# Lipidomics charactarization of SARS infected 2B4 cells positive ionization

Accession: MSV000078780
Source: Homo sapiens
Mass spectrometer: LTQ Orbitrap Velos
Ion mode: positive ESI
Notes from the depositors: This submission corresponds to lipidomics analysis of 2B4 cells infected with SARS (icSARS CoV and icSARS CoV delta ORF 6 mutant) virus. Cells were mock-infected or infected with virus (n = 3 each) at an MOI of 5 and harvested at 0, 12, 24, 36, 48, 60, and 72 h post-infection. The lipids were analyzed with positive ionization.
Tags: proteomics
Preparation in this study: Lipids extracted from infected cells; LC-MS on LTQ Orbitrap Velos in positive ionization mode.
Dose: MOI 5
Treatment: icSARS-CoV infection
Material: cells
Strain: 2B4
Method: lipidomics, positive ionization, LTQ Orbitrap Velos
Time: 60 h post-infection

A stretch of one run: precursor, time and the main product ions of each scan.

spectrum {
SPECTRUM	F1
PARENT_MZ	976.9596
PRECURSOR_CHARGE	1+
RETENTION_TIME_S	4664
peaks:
- (337.375;17.3)
- (563.681;20.0)
- (565.672;16.4)
- (591.502;29.7)
- (607.602;26.4)
- (608.380;15.7)
- (629.724;16.7)
- (631.683;38.8)
- (649.432;32.3)
- (675.746;54.1)
- (677.715;38.7)
- (695.666;66.8)
- (703.784;34.1)
- (705.917;27.4)
- (717.580;31.8)
- (719.822;26.7)
- (720.772;21.2)
- (721.878;16.7)
- (785.537;25.2)
- (818.549;17.6)
- (910.386;40.2)
- (959.167;100.0)
}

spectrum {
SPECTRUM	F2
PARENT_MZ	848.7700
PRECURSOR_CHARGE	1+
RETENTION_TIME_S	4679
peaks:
- (184.092;2.3)
- (549.496;100.0)
- (551.574;18.3)
- (563.482;3.5)
- (575.528;48.9)
- (576.699;4.8)
- (577.525;79.3)
- (578.621;2.8)
- (603.628;20.3)
- (663.639;2.3)
- (707.767;2.7)
- (733.540;4.0)
- (747.548;4.0)
- (830.624;3.0)
- (831.707;21.9)
}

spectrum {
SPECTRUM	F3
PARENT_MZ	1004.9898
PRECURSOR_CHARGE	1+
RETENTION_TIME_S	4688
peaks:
- (422.269;32.4)
- (571.089;10.6)
- (627.695;29.0)
- (649.677;61.8)
- (661.730;19.4)
- (677.680;32.4)
- (692.044;23.1)
- (701.697;20.5)
- (703.947;32.6)
- (717.766;13.3)
- (720.658;10.7)
- (724.195;20.4)
- (871.319;30.6)
- (881.120;32.0)
- (887.541;94.5)
- (897.732;15.1)
- (900.626;46.8)
- (945.701;54.0)
- (970.204;41.3)
- (987.286;100.0)
- (987.935;95.0)
}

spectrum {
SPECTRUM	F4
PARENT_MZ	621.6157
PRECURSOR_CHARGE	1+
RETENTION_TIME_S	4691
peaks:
- (141.082;27.7)
- (155.158;24.1)
- (169.171;30.1)
- (183.152;39.5)
- (197.191;41.9)
- (211.214;26.7)
- (239.248;30.9)
- (253.261;18.9)
- (266.295;16.7)
- (285.078;13.1)
- (297.292;57.6)
- (309.301;50.4)
- (325.401;25.0)
- (347.380;25.6)
- (365.426;100.0)
- (536.384;13.2)
- (561.380;14.9)
- (562.370;12.8)
- (577.635;24.3)
- (603.614;76.6)
- (604.581;54.6)
- (605.477;17.7)
}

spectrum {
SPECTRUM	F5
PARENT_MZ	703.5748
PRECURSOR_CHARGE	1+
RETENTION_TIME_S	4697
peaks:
- (184.004;100.0)
- (339.323;4.4)
- (340.298;4.3)
- (364.243;19.1)
- (365.296;13.8)
- (605.556;2.4)
- (685.582;21.0)
}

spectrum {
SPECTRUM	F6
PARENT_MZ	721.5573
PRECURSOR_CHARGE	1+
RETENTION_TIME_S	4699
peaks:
- (184.017;100.0)
- (185.046;15.8)
- (417.785;2.0)
- (469.314;2.7)
- (513.302;2.7)
- (580.615;5.2)
- (595.465;17.2)
- (596.349;2.5)
- (597.502;5.9)
- (605.923;10.6)
- (606.525;22.0)
- (623.474;3.4)
- (661.462;46.1)
- (675.743;2.5)
- (693.631;2.4)
- (703.366;7.4)
- (704.437;47.5)
- (705.299;5.3)
}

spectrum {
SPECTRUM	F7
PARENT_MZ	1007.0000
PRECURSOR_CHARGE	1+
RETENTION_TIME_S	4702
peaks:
- (391.246;20.5)
- (425.271;22.6)
- (520.555;46.0)
- (579.669;30.1)
- (592.696;18.0)
- (593.715;18.6)
- (607.616;48.8)
- (613.455;41.2)
- (677.714;27.2)
- (691.929;35.7)
- (705.814;100.0)
- (718.785;25.9)
- (720.059;18.1)
- (723.597;41.0)
- (733.896;60.4)
- (742.837;23.6)
- (783.700;20.8)
- (870.387;52.7)
- (871.544;28.2)
- (922.730;24.7)
- (949.581;29.9)
- (989.850;76.2)
}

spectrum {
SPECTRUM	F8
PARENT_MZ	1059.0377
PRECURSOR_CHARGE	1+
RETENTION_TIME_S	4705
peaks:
- (547.689;24.7)
- (556.558;25.8)
- (661.779;72.0)
- (687.712;24.7)
- (731.074;31.9)
- (742.968;23.5)
- (759.780;65.9)
- (785.741;22.3)
- (787.870;32.3)
- (794.630;59.0)
- (885.033;51.4)
- (922.742;24.6)
- (923.670;27.0)
- (928.056;61.1)
- (980.517;27.1)
- (982.910;20.7)
- (999.452;28.7)
- (1013.946;22.8)
- (1024.161;20.6)
- (1040.447;53.4)
- (1041.378;100.0)
- (1042.367;84.1)
}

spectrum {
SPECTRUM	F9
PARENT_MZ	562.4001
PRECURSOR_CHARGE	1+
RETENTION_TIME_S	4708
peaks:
- (135.173;8.4)
- (255.250;10.7)
- (256.292;8.1)
- (278.308;7.9)
- (282.102;7.9)
- (308.304;6.5)
- (322.341;10.7)
- (351.365;10.9)
- (388.323;9.6)
- (427.336;11.0)
- (435.347;7.1)
- (447.330;9.6)
- (461.238;9.3)
- (475.430;8.0)
- (501.356;11.3)
- (503.111;10.5)
- (506.354;7.6)
- (519.934;10.5)
- (534.589;10.1)
- (544.537;100.0)
- (545.442;25.3)
- (546.198;7.0)
}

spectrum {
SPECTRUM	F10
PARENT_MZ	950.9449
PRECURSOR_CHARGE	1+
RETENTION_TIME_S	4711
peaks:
- (265.281;12.7)
- (537.495;11.8)
- (551.624;13.3)
- (577.754;13.1)
- (603.626;40.0)
- (605.625;65.7)
- (620.412;16.8)
- (628.697;32.6)
- (631.760;41.6)
- (640.763;20.3)
- (650.424;15.4)
- (651.623;35.8)
- (663.682;24.2)
- (666.548;13.2)
- (669.777;27.3)
- (679.706;13.3)
- (695.577;13.6)
- (781.092;13.2)
- (791.502;13.3)
- (865.842;12.8)
- (866.566;27.0)
- (933.739;100.0)
}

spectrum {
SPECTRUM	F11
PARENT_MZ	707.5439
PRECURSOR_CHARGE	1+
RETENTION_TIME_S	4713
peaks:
- (184.033;100.0)
- (185.037;24.3)
- (266.152;2.3)
- (421.426;2.1)
- (451.488;4.2)
- (453.915;2.1)
- (481.378;3.0)
- (487.380;2.2)
- (561.756;2.5)
- (566.555;3.1)
- (583.505;8.3)
- (587.562;2.6)
- (592.520;8.8)
- (608.511;2.2)
- (657.704;2.3)
- (689.582;7.1)
- (690.412;5.4)
}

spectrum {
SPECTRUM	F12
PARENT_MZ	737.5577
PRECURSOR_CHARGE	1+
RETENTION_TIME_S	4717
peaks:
- (184.096;21.4)
- (263.321;100.0)
- (319.332;11.7)
- (453.390;13.8)
- (468.403;8.4)
- (475.382;22.2)
- (501.378;7.8)
- (509.577;7.7)
- (520.494;9.1)
- (575.668;7.7)
- (596.555;8.2)
- (601.632;26.1)
- (604.598;7.3)
- (613.583;28.5)
- (614.453;13.0)
- (663.536;27.7)
- (677.522;12.3)
- (679.518;10.5)
- (691.760;7.6)
- (702.835;7.6)
- (719.649;24.8)
- (720.538;19.7)
}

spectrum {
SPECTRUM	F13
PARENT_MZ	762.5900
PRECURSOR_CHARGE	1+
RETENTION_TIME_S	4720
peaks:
- (184.019;100.0)
- (185.009;24.8)
- (186.021;9.6)
- (378.321;4.3)
- (577.633;14.4)
- (621.651;2.1)
- (744.450;2.1)
}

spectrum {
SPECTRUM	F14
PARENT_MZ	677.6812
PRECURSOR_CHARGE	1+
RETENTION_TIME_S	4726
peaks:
- (155.168;27.4)
- (169.167;24.5)
- (183.123;37.1)
- (184.085;20.3)
- (197.201;18.6)
- (211.228;23.7)
- (225.227;31.3)
- (239.262;31.5)
- (253.228;22.5)
- (281.263;20.6)
- (285.276;16.4)
- (325.255;46.5)
- (337.397;52.0)
- (370.354;8.6)
- (375.399;85.6)
- (393.481;100.0)
- (617.452;65.1)
- (621.440;18.0)
- (642.715;12.1)
- (659.592;29.3)
- (660.474;37.1)
- (661.513;15.3)
}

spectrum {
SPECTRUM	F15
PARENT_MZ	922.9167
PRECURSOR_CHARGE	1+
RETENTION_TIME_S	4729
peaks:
- (216.850;16.1)
- (302.897;12.1)
- (577.637;100.0)
- (591.741;12.9)
- (595.288;18.5)
- (603.491;12.3)
- (621.700;21.1)
- (624.331;11.3)
- (626.577;12.0)
- (639.708;14.5)
- (640.640;25.9)
- (641.841;13.8)
- (648.814;12.5)
- (651.679;23.1)
- (662.613;25.9)
- (663.594;17.7)
- (664.686;18.9)
- (666.708;21.9)
- (667.887;13.0)
- (809.054;11.8)
- (869.924;13.3)
- (905.639;77.1)
}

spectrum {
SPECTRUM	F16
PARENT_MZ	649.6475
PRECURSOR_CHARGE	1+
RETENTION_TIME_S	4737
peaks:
- (141.148;26.6)
- (155.114;47.9)
- (184.067;26.0)
- (197.217;54.5)
- (211.230;88.0)
- (225.257;66.0)
- (239.257;76.4)
- (253.252;52.7)
- (265.109;33.6)
- (279.271;20.6)
- (281.325;36.3)
- (284.304;31.6)
- (297.366;63.6)
- (337.400;68.0)
- (339.386;39.8)
- (365.300;40.4)
- (393.402;60.4)
- (548.365;25.8)
- (593.452;34.3)
- (594.570;21.2)
- (631.781;100.0)
- (632.630;96.9)
}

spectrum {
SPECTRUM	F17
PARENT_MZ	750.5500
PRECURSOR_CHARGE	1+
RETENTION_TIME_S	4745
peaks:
- (184.095;3.1)
- (185.062;4.5)
- (359.219;7.8)
- (361.298;16.1)
- (364.242;100.0)
- (365.243;5.1)
- (366.111;4.2)
- (385.259;2.2)
- (386.265;3.5)
- (387.270;37.6)
- (390.256;45.7)
- (392.336;28.3)
- (609.507;13.6)
- (626.616;3.7)
- (707.483;3.7)
- (732.576;27.1)
- (733.596;2.4)
}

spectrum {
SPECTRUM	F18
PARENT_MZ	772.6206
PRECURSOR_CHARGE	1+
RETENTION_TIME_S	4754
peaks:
- (184.023;100.0)
- (195.011;4.8)
- (433.214;3.7)
- (434.317;3.6)
- (459.303;5.3)
- (460.319;3.7)
- (504.374;2.3)
- (508.267;2.8)
- (578.584;4.0)
- (600.543;5.2)
- (631.661;34.2)
- (632.698;2.3)
- (713.549;6.2)
- (729.488;14.4)
- (730.553;5.6)
- (754.669;3.4)
- (755.652;3.6)
}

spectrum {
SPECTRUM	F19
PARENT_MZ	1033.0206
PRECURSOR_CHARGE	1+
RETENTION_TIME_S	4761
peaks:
- (329.226;19.5)
- (457.420;42.5)
- (525.505;23.0)
- (703.803;24.5)
- (723.649;36.2)
- (733.824;17.6)
- (747.618;21.9)
- (748.714;24.4)
- (751.193;29.3)
- (759.896;40.4)
- (762.036;30.4)
- (768.603;25.6)
- (787.789;23.7)
- (813.868;21.6)
- (886.968;27.5)
- (931.743;34.9)
- (947.820;100.0)
- (972.649;39.4)
- (974.872;20.0)
- (997.768;45.2)
- (1015.851;61.0)
- (1021.653;24.3)
}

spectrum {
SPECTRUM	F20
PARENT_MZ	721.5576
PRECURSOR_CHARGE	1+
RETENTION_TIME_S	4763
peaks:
- (184.043;100.0)
- (185.081;18.3)
- (482.434;2.9)
- (483.326;2.5)
- (539.675;2.2)
- (565.351;2.7)
- (580.642;7.4)
- (595.324;24.6)
- (596.202;3.3)
- (597.562;9.5)
- (606.468;23.8)
- (643.452;2.3)
- (661.594;16.0)
- (693.546;2.2)
- (703.788;6.3)
- (704.559;17.1)
}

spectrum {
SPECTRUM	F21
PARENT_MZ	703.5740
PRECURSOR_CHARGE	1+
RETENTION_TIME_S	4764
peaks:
- (184.011;100.0)
- (339.302;5.4)
- (340.370;7.2)
- (364.233;19.6)
- (365.229;19.5)
- (605.576;2.3)
- (685.629;20.7)
- (695.301;3.2)
}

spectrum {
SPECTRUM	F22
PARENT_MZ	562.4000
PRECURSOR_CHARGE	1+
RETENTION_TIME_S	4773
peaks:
- (183.238;6.4)
- (219.256;8.0)
- (238.253;8.5)
- (255.279;13.2)
- (278.258;6.2)
- (279.302;16.8)
- (280.201;14.2)
- (364.370;6.1)
- (395.182;7.5)
- (405.718;7.5)
- (420.514;11.1)
- (475.439;10.1)
- (476.160;7.7)
- (484.352;10.7)
- (505.441;6.7)
- (517.396;8.9)
- (520.500;6.6)
- (526.596;6.3)
- (527.529;6.1)
- (534.357;6.8)
- (544.446;100.0)
- (545.395;31.8)
}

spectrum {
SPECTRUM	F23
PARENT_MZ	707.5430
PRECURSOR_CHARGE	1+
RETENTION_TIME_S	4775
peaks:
- (184.019;100.0)
- (185.010;19.8)
- (385.132;2.5)
- (524.557;2.3)
- (561.481;3.9)
- (581.472;3.2)
- (583.548;3.9)
- (592.429;3.9)
- (609.610;3.6)
- (647.480;3.0)
- (671.643;4.5)
- (689.560;12.4)
}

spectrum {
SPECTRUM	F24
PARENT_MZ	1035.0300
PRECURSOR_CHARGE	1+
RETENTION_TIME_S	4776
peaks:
- (367.662;24.3)
- (426.216;22.2)
- (431.842;45.3)
- (577.619;21.5)
- (647.768;26.6)
- (652.766;58.5)
- (689.853;30.6)
- (705.671;32.2)
- (761.983;34.8)
- (779.716;24.0)
- (811.689;30.9)
- (844.596;27.3)
- (853.796;62.5)
- (886.415;37.3)
- (899.604;29.5)
- (925.736;77.0)
- (935.124;26.9)
- (950.560;22.5)
- (973.082;24.2)
- (1004.782;24.4)
- (1016.339;58.1)
- (1017.544;100.0)
}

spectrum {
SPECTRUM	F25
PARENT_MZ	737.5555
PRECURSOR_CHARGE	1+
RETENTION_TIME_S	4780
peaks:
- (184.145;30.2)
- (184.910;13.5)
- (186.078;15.7)
- (211.244;16.9)
- (263.291;100.0)
- (301.305;12.6)
- (339.250;13.2)
- (379.296;14.5)
- (455.254;19.2)
- (475.373;37.7)
- (591.631;12.0)
- (601.646;39.8)
- (611.751;12.3)
- (613.021;10.0)
- (613.643;35.8)
- (618.004;13.8)
- (625.620;16.9)
- (633.554;10.1)
- (663.542;30.3)
- (707.221;22.0)
- (719.659;24.3)
- (720.603;24.2)
}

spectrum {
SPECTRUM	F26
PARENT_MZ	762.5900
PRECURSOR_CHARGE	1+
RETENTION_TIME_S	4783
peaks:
- (184.032;100.0)
- (185.031;27.2)
- (186.085;9.4)
- (378.355;4.9)
- (577.503;10.5)
- (621.619;2.8)
- (744.603;2.4)
}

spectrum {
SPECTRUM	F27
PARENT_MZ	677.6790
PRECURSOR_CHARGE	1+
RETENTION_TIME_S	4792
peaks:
- (183.201;14.6)
- (184.088;43.1)
- (211.199;16.7)
- (281.340;19.9)
- (308.328;15.9)
- (309.358;42.2)
- (365.390;16.5)
- (369.314;21.8)
- (375.462;23.7)
- (381.442;16.4)
- (393.415;25.0)
- (396.804;13.4)
- (409.505;19.0)
- (427.858;14.8)
- (437.536;16.8)
- (617.382;71.4)
- (621.537;43.2)
- (641.805;12.8)
- (647.949;12.0)
- (659.810;57.0)
- (660.614;100.0)
- (661.645;48.7)
}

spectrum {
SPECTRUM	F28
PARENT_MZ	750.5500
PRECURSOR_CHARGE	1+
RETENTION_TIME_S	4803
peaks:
- (184.066;3.6)
- (185.136;3.4)
- (359.330;8.6)
- (361.303;16.0)
- (364.261;100.0)
- (365.313;6.3)
- (366.329;3.1)
- (387.280;42.0)
- (390.273;74.4)
- (391.309;2.6)
- (392.357;28.6)
- (609.628;18.3)
- (626.693;4.5)
- (707.584;6.8)
- (732.648;33.6)
}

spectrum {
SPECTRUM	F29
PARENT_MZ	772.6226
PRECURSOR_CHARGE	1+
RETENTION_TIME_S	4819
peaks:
- (183.991;100.0)
- (195.054;4.1)
- (415.270;2.1)
- (433.297;8.7)
- (434.291;6.9)
- (459.409;4.3)
- (460.224;6.6)
- (504.480;2.9)
- (508.398;2.9)
- (600.409;7.7)
- (631.569;30.4)
- (648.517;2.5)
- (649.683;3.1)
- (674.573;2.0)
- (701.565;2.2)
- (713.512;5.2)
- (729.594;18.9)
- (730.624;6.9)
- (754.613;7.9)
- (755.579;4.8)
}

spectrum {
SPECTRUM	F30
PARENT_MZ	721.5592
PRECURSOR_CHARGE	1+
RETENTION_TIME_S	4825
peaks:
- (184.079;100.0)
- (185.029;23.0)
- (448.934;2.0)
- (483.682;2.6)
- (538.758;2.4)
- (559.547;3.8)
- (580.167;3.7)
- (580.775;3.4)
- (592.549;3.9)
- (594.618;2.8)
- (595.323;32.5)
- (596.354;2.4)
- (597.476;13.3)
- (606.600;29.9)
- (615.501;2.4)
- (639.429;2.6)
- (648.369;2.6)
- (661.656;23.8)
- (700.294;2.7)
- (703.928;12.8)
- (704.574;17.0)
}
